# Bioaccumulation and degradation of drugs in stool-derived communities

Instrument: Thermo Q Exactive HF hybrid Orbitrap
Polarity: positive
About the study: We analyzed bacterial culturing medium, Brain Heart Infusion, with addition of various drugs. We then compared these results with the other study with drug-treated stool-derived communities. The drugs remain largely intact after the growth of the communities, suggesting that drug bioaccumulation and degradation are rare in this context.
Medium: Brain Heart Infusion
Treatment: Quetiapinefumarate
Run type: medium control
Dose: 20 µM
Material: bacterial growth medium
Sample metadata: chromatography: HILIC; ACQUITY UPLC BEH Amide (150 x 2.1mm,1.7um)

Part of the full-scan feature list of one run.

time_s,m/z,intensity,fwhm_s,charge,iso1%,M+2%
122,118.3171,3.4e5,2,-,-,-
123,540.3755,1.0e6,3,1,27,-
123,327.2389,7.8e5,3,-,-,-
123,332.2079,6.8e5,2,-,-,-
123,348.1554,6.6e5,3,-,-,-
123,166.1339,6.6e5,5,-,-,-
123,244.0969,4.1e5,2,-,-,-
123,251.1138,4.0e5,2,-,-,-
123,232.1181,1.4e6,3,-,-,-
123,228.1706,1.4e6,3,-,-,-
123,243.0799,4.7e5,4,-,-,-
123,417.2495,4.1e5,3,-,-,-
123,228.1230,3.7e5,3,-,-,-
123,378.2390,3.3e6,3,1,20,-
123,498.3288,2.0e6,3,1,29,-
123,249.0905,1.6e6,3,-,-,-
123,445.2447,1.4e6,5,2,47,-
123,401.2760,1.0e6,4,1,25,-
123,496.3239,9.4e5,3,1,20,-
123,303.1339,8.8e5,3,-,-,-
123,158.0812,8.0e5,8,-,-,-
123,126.0775,6.7e5,2,-,-,-
123,101.0712,6.5e5,8,-,-,-
123,523.3603,5.9e5,2,-,-,-
123,392.1816,5.8e5,3,-,-,-
123,435.2605,5.6e5,3,-,-,-
123,436.2915,4.7e5,2,-,-,-
123,225.1598,4.5e5,2,-,-,-
123,316.1867,3.9e5,5,-,-,-
123,98.8298,3.5e5,5,-,-,-
124,268.1292,2.1e6,3,1,12,16
124,131.1180,1.8e6,4,-,-,-
124,174.1237,1.3e6,3,-,-,-
124,213.1233,1.2e6,3,-,-,-
124,228.0978,5.5e5,3,-,-,-
124,678.4186,5.0e5,3,1,46,-
124,301.2485,4.5e5,2,-,-,-
124,240.1232,3.9e5,3,-,-,-
124,194.0925,4.2e6,3,1,9,-
124,140.0706,2.9e6,3,-,-,-
124,151.0866,1.2e6,3,-,-,-
124,684.3722,4.4e5,2,-,-,-
124,126.0663,4.0e5,2,-,-,-
124,252.1092,3.5e5,2,-,-,-
124,635.3287,3.5e5,2,-,-,-
125,171.1128,3.5e6,2,-,-,-
125,88.1125,2.2e6,9,-,-,-
125,113.0712,2.1e6,3,-,-,-
125,210.1125,1.9e6,3,-,-,-
125,282.1925,1.4e6,2,-,-,-
125,155.1179,1.3e6,2,-,-,-
125,239.0849,1.3e6,3,-,-,-
125,238.1188,9.9e5,2,-,-,-
125,415.2916,9.1e5,3,1,26,-
125,532.3135,8.9e5,2,1,21,-
125,414.2234,8.8e5,3,-,-,-
125,185.1285,8.6e5,3,-,-,-
125,106.0865,8.2e5,2,-,-,-
125,359.2078,7.6e5,2,-,-,-
125,172.1080,6.5e5,4,-,-,-
125,154.1087,6.4e5,2,-,-,-
125,150.0584,5.1e5,26,-,-,-
125,408.2492,5.0e5,5,-,-,-
125,126.0915,4.8e5,3,-,-,-
125,442.3109,4.8e5,3,-,-,-
125,174.1125,4.7e5,3,-,-,-
125,157.0972,4.6e5,4,-,-,-
125,385.2084,4.5e5,4,-,-,-
125,288.1012,4.3e5,3,-,-,-
125,352.1657,4.2e5,2,-,-,-
125,429.2346,3.8e5,5,-,-,-
125,411.2238,3.5e5,4,-,-,-
125,314.0918,4.5e6,2,1,11,-
125,273.1268,3.3e6,2,1,11,-
125,377.1456,2.7e6,2,1,16,-
125,319.1655,1.7e6,3,1,22,-
125,388.2919,1.7e6,3,1,17,-
125,172.0968,1.5e6,3,-,-,-
125,270.2176,1.2e6,2,-,-,-
125,143.1179,1.0e6,3,-,-,-
125,337.2234,8.7e5,3,-,-,-
125,285.1554,8.0e5,2,-,-,-
125,708.4295,7.6e5,2,-,-,-
125,150.0662,4.7e5,2,-,-,-
125,459.2631,4.6e5,5,-,-,-
125,244.1294,3.8e5,3,-,-,-
125,69.7918,3.4e5,2,-,-,-
125,176.1282,1.1e6,2,-,-,-
125,218.1386,6.3e5,3,-,-,-
125,643.3822,5.4e5,2,-,-,-
125,355.1867,4.9e5,5,-,-,-
126,159.1128,1.2e6,2,-,-,-
126,252.1820,1.1e6,2,-,-,-
126,147.0765,7.3e5,2,-,-,-
126,247.1290,7.2e5,5,-,-,-
126,280.1659,5.0e5,4,-,-,-
126,215.0850,4.3e5,2,-,-,-
126,269.0883,4.7e6,3,1,11,-
126,485.3449,3.7e6,3,1,23,-
126,215.1391,1.5e6,3,-,-,-
126,199.1441,1.2e6,5,-,-,-
126,213.0872,1.2e6,4,-,-,-
126,449.2742,8.1e5,3,-,-,-
126,226.1546,5.6e5,2,-,-,-
126,154.0976,5.4e5,2,-,-,-
126,327.1413,4.3e5,2,-,-,-
127,407.2388,3.6e6,3,1,17,-
127,564.3511,2.2e6,2,-,-,-
127,503.1999,1.8e6,2,-,-,-
127,443.2505,1.6e6,2,-,-,-
127,256.2021,1.4e6,2,-,-,-
127,110.0715,2.6e6,2,-,-,-
127,234.1125,2.0e6,2,-,-,-
127,562.3353,1.9e6,2,1,37,-
127,257.1007,1.9e6,2,-,-,-
127,82.0536,1.5e6,2,-,-,-
127,576.3501,1.3e6,2,-,-,-
127,282.1925,1.3e6,2,-,-,-
127,271.1650,1.2e6,4,-,-,-
127,287.1710,1.0e6,2,-,-,-
127,314.1790,8.1e5,4,-,-,-
127,217.1082,6.9e5,2,-,-,-
127,81.0458,6.8e5,2,-,-,-
127,482.2977,6.4e5,2,-,-,-
127,207.1240,6.0e5,2,-,-,-
127,249.1600,4.9e5,9,-,-,-
127,400.2920,4.2e5,8,-,-,-
128,238.1915,2.9e6,2,-,-,-
128,649.3325,1.4e6,3,1,43,-
128,150.0775,1.1e6,2,-,-,-
128,673.3193,9.8e5,3,-,-,-
128,694.4135,8.9e5,2,-,-,-
128,107.0705,8.0e5,28,-,-,-
128,69.7046,7.0e5,4,-,-,-
128,447.2606,6.8e5,8,-,-,-
128,685.3654,6.4e5,2,-,-,-
128,386.2762,6.4e5,4,-,-,-
128,387.2599,5.6e5,3,-,-,-
128,210.1235,4.7e5,5,-,-,-
128,305.1500,4.7e5,2,-,-,-
128,234.1059,4.6e5,5,-,-,-
128,140.0899,4.6e6,2,-,-,-
128,357.2285,4.4e6,2,1,23,-
128,195.1606,3.4e6,2,-,-,-
128,231.1165,2.4e6,70,-,-,-
128,169.0972,2.2e6,3,1,11,-
128,344.1819,1.8e6,2,1,23,-
128,137.0711,7.7e5,2,-,-,-
128,431.2324,7.3e5,5,-,-,-
128,544.3137,7.2e5,2,-,-,-
128,350.2072,6.8e5,3,-,-,-
128,226.1187,5.1e5,3,-,-,-
128,266.1022,5.1e5,2,-,-,-
128,665.3062,4.9e5,3,-,-,-
128,69.7058,3.8e5,4,-,-,-
128,304.1769,4.0e6,2,-,-,-
128,324.1456,3.1e6,2,-,-,-
128,83.0496,3.0e6,2,-,-,-
128,207.1131,1.2e6,3,-,-,-
128,273.1449,7.3e5,3,-,-,-
128,67.5474,7.1e5,3,-,-,-
128,271.1892,6.9e5,4,-,-,-
128,67.5485,5.0e5,2,-,-,-
128,144.9822,3.4e5,2,-,-,-
129,224.1758,2.8e6,2,-,-,-
129,297.1269,2.5e6,2,-,-,-
129,528.2491,1.8e6,3,-,-,-
129,326.1711,1.3e6,7,-,-,-
129,754.4501,8.9e5,2,-,-,-
129,118.0977,8.0e5,2,-,-,-
129,396.2240,6.0e5,2,-,-,-
129,98.0716,5.4e5,2,-,-,-
129,394.2337,4.6e5,5,-,-,-
129,275.1057,4.5e5,2,-,-,-
129,512.3440,4.0e5,3,-,-,-
129,285.1557,3.5e5,4,-,-,-
129,183.1128,1.8e6,6,-,-,-
129,294.1674,1.5e6,2,-,-,-
129,202.1551,9.9e5,3,-,-,-
129,790.4127,8.2e5,7,1,61,-
129,680.3979,7.9e5,3,-,-,-
129,217.1546,7.6e5,3,-,-,-
129,413.2757,6.9e5,4,-,-,-
129,497.3448,6.0e5,4,-,-,-
129,102.0916,5.4e5,4,-,-,-
130,293.1721,3.0e6,2,-,-,-
130,76.0762,1.2e6,3,-,-,-
130,513.2687,1.2e6,2,-,-,-
130,550.3352,1.1e6,2,-,-,-
130,479.2869,1.1e6,2,-,-,-
130,549.3398,1.0e6,2,-,-,-
130,673.4036,1.0e6,2,-,-,-
130,399.2600,1.0e6,6,1,27,-
130,335.0438,1.0e6,5,-,-,-
130,273.0747,7.4e5,3,-,-,-
130,214.1072,7.2e5,3,-,-,-
130,228.1345,4.1e5,5,-,-,-
130,271.1402,4.1e5,5,-,-,-
130,725.3985,4.0e6,2,-,-,-
130,110.0716,1.8e6,3,-,-,-
130,229.1548,1.6e6,4,-,-,-
130,117.1024,1.2e6,2,-,-,-
130,374.2761,1.0e6,2,-,-,-
130,158.0964,1.0e6,2,-,-,-
130,792.4406,7.2e5,2,-,-,-
130,253.1184,5.7e5,4,-,-,-
130,732.4649,5.6e5,2,-,-,-
130,171.1128,5.6e5,7,-,-,-
130,560.2827,4.1e5,3,-,-,-
130,631.3198,3.6e6,2,1,43,-
130,524.3444,2.7e6,3,1,33,-
130,386.1684,2.7e6,2,-,-,-
130,581.3664,1.8e6,2,1,35,-
130,173.1285,1.5e6,3,-,-,-
130,657.3972,1.3e6,3,1,56,-
130,204.6145,9.5e5,2,-,-,-
130,170.0812,7.2e5,3,-,-,-
130,164.1363,6.8e5,24,-,-,-
130,408.2221,6.3e5,2,-,-,-
130,728.4343,4.3e5,3,-,-,-
130,255.1339,3.9e5,5,-,-,-
131,276.1708,3.8e6,2,-,-,-
131,393.2358,3.6e6,2,-,-,-
131,360.1950,2.9e6,8,1,23,-
131,221.1034,2.8e6,2,-,-,-
131,638.3876,2.1e6,2,1,35,-
131,282.1563,1.3e6,3,-,-,-
131,126.0663,1.2e6,3,-,-,-
131,422.2397,9.1e5,3,-,-,-
131,602.3661,8.8e5,3,-,-,-
131,433.2448,8.1e5,5,-,-,-
131,253.1545,4.9e5,4,-,-,-
131,401.2758,4.7e5,4,-,-,-
131,60.5459,4.7e5,2,-,-,-
131,60.5469,4.1e5,3,-,-,-
131,314.1497,4.1e5,3,-,-,-
131,336.1381,4.0e5,3,-,-,-
131,207.0877,4.2e6,2,-,-,-
131,229.0641,3.3e6,3,-,-,-
131,303.1062,2.9e6,2,-,-,-
131,305.1497,1.5e6,2,-,-,-
131,210.1600,1.3e6,2,-,-,-
131,378.1658,1.3e6,2,1,23,-
131,259.1653,1.1e6,2,-,-,-
131,321.1446,9.6e5,2,-,-,-
131,315.1916,9.4e5,2,-,-,-
131,225.1598,9.1e5,3,-,-,-
131,181.0720,7.3e5,2,-,-,-
131,399.2731,7.3e5,2,-,-,-
131,182.0813,7.2e5,3,-,-,-
131,618.3607,6.8e5,3,-,-,-
131,519.2927,6.6e5,2,-,-,-
131,419.1900,5.2e5,2,-,-,-
131,436.2194,4.8e5,2,-,-,-
131,282.1814,4.7e5,3,-,-,-
131,289.2238,4.6e5,2,-,-,-
131,99.3026,4.4e5,2,-,-,-
131,339.1663,4.4e5,3,-,-,-
131,724.4018,4.4e5,2,-,-,-
131,317.1710,3.9e5,2,-,-,-
131,145.0972,3.5e5,2,-,-,-
132,213.1234,4.5e6,3,1,10,-
132,455.2615,4.3e6,2,1,20,-
132,115.0868,3.5e6,2,-,-,-
132,153.0540,2.4e6,2,-,-,-
132,185.1285,2.3e6,3,1,10,-
132,376.1604,1.7e6,2,-,-,-
132,258.1086,1.6e6,2,-,-,-
132,461.3333,1.5e6,2,1,32,-
132,268.1040,1.2e6,3,-,-,-
132,355.1613,1.2e6,2,-,-,-
132,547.2976,1.1e6,2,-,-,-
132,428.2506,1.0e6,3,-,-,-
132,225.0871,9.5e5,3,-,-,-
132,441.2231,8.8e5,5,-,-,-
132,358.2083,8.3e5,2,-,-,-
132,414.2349,8.0e5,2,-,-,-
132,259.1288,8.0e5,3,-,-,-
132,210.1351,7.4e5,2,-,-,-
132,210.1111,7.3e5,3,-,-,-
132,349.1760,6.8e5,2,-,-,-
132,302.1711,6.7e5,4,-,-,-
132,351.2023,6.3e5,3,-,-,-
132,379.1976,6.1e5,2,-,-,-
132,240.1228,6.0e5,3,-,-,-
132,99.3006,6.0e5,3,-,-,-
132,477.2711,5.6e5,4,-,-,-
132,135.0302,5.6e5,2,-,-,-
132,172.9564,5.3e5,3,-,-,-
132,442.2661,4.9e5,2,-,-,-
132,62.0357,4.7e5,3,-,-,-
132,415.2189,4.4e5,4,-,-,-
132,720.3810,4.3e5,3,-,-,-
132,170.0924,4.2e5,3,-,-,-
132,588.3064,4.1e5,2,-,-,-
132,219.1241,3.8e5,2,-,-,-
132,540.3393,3.7e5,2,-,-,-
132,394.1773,3.6e5,5,-,-,-
132,251.1139,3.6e6,2,-,-,-
132,239.1390,1.9e6,3,1,16,-
132,604.3454,1.8e6,2,1,36,-
132,240.1706,1.6e6,2,-,-,-
132,271.1651,1.6e6,2,-,-,-
132,209.1285,1.4e6,2,-,-,-
132,88.0761,1.4e6,2,-,-,-
132,140.0818,1.2e6,2,-,-,-
132,181.0971,1.1e6,5,-,-,-
132,346.2339,1.1e6,3,-,-,-
132,236.1758,9.7e5,2,-,-,-
132,335.1457,9.6e5,2,-,-,-
132,185.0921,8.7e5,2,-,-,-
132,258.1338,7.9e5,4,-,-,-
132,250.1188,5.9e5,3,-,-,-
132,236.0586,5.7e5,6,-,-,-
132,350.2075,5.6e5,4,-,-,-
132,183.0765,5.3e5,3,-,-,-
132,123.0554,5.0e5,3,-,-,-
132,264.2433,4.6e5,2,-,-,-
132,145.1336,4.2e5,2,-,-,-
132,322.1394,4.1e5,2,-,-,-
132,273.1559,4.0e5,2,-,-,-
132,318.1660,3.8e5,4,-,-,-
132,368.2180,3.7e5,4,-,-,-
133,404.1329,2.5e6,2,1,17,-
133,358.1427,2.3e6,4,1,15,-
133,235.0747,1.9e6,3,-,-,-
133,429.2343,8.9e5,2,-,-,-
133,484.3132,8.3e5,3,1,33,-
133,279.6680,7.1e5,2,-,-,-
133,199.1078,5.9e5,5,-,-,-
133,132.5721,4.4e5,3,-,-,-
133,553.2988,3.7e5,5,-,-,-
133,189.1234,3.7e5,5,-,-,-
133,188.1393,3.6e5,2,-,-,-
133,373.2443,3.6e5,5,-,-,-
133,274.1398,3.5e5,2,-,-,-
133,344.1816,2.6e6,2,1,19,-
133,689.4347,2.3e6,4,1,39,10
133,345.2211,1.5e6,3,2,36,-
133,225.1235,1.3e6,4,1,13,-
133,203.1292,1.1e6,2,-,-,-
133,317.1818,1.1e6,3,-,-,-
133,193.0972,7.8e5,3,-,-,-
133,232.1676,7.0e5,4,-,-,-
133,272.1606,5.7e5,3,-,-,-
133,232.1291,4.9e5,4,-,-,-
133,653.3394,4.6e5,3,1,39,-
133,171.0764,3.5e5,3,-,-,-
133,419.2321,1.9e6,3,1,19,-
133,233.1034,1.7e6,2,-,-,-
133,279.0978,1.2e6,2,1,16,-
133,162.0761,6.3e5,3,-,-,-
133,303.2108,5.3e5,3,-,-,-
133,219.0974,5.1e5,4,-,-,-
133,291.1337,4.3e5,3,-,-,-
133,470.2608,3.5e5,4,-,-,-
134,338.1822,2.3e6,3,1,23,-
134,150.1125,1.3e6,2,-,-,-
134,329.1497,1.2e6,2,-,-,-
134,474.2349,1.0e6,2,-,-,-
134,228.1232,6.7e5,2,-,-,-
134,272.1239,4.0e5,2,-,-,-
134,713.0669,3.7e6,2,1,9,83
134,711.0699,3.2e6,2,1,12,-
134,132.0656,3.1e6,2,-,-,-
134,343.1876,3.0e6,2,1,19,-
134,709.0729,1.8e6,2,-,-,-
134,717.0612,1.7e6,2,-,-,-
134,719.0583,7.1e5,2,-,-,-
134,338.0502,6.8e5,2,-,-,-
134,334.1396,6.3e5,2,-,-,-
134,446.0534,5.7e5,2,-,-,-
134,340.0472,5.4e5,2,-,-,-
134,226.1184,5.1e5,3,-,-,-
134,707.0754,4.5e5,2,-,-,-
134,501.0543,4.1e5,2,-,-,-
134,444.0567,3.9e5,2,-,-,-
134,553.0594,3.6e5,1,-,-,-
134,499.0573,3.6e5,2,-,-,-
134,177.0436,3.5e5,2,-,-,-
134,136.0758,3.5e5,7,-,-,-
135,202.0822,2.9e6,2,1,10,-
135,160.1080,2.9e6,2,-,-,-
135,247.1079,2.5e6,2,1,17,-
135,146.0811,1.9e6,2,-,-,-
135,185.0556,1.4e6,2,-,-,-
135,213.0868,8.2e5,3,-,-,-
135,445.3016,4.2e5,2,-,-,-
135,279.1374,4.6e6,2,1,16,-
135,253.0298,1.3e6,2,-,-,-
135,336.1918,1.3e6,3,1,26,-
135,375.1912,1.2e6,2,-,-,-
135,490.2762,1.1e6,4,-,-,-
135,332.1273,9.0e5,2,-,-,-
135,371.1926,8.5e5,3,-,-,-
135,288.1557,7.6e5,2,-,-,-
135,130.0500,6.1e5,5,-,-,-
135,256.1296,5.1e5,2,-,-,-
135,169.0607,3.6e5,3,-,-,-
135,180.1018,3.4e5,2,-,-,-
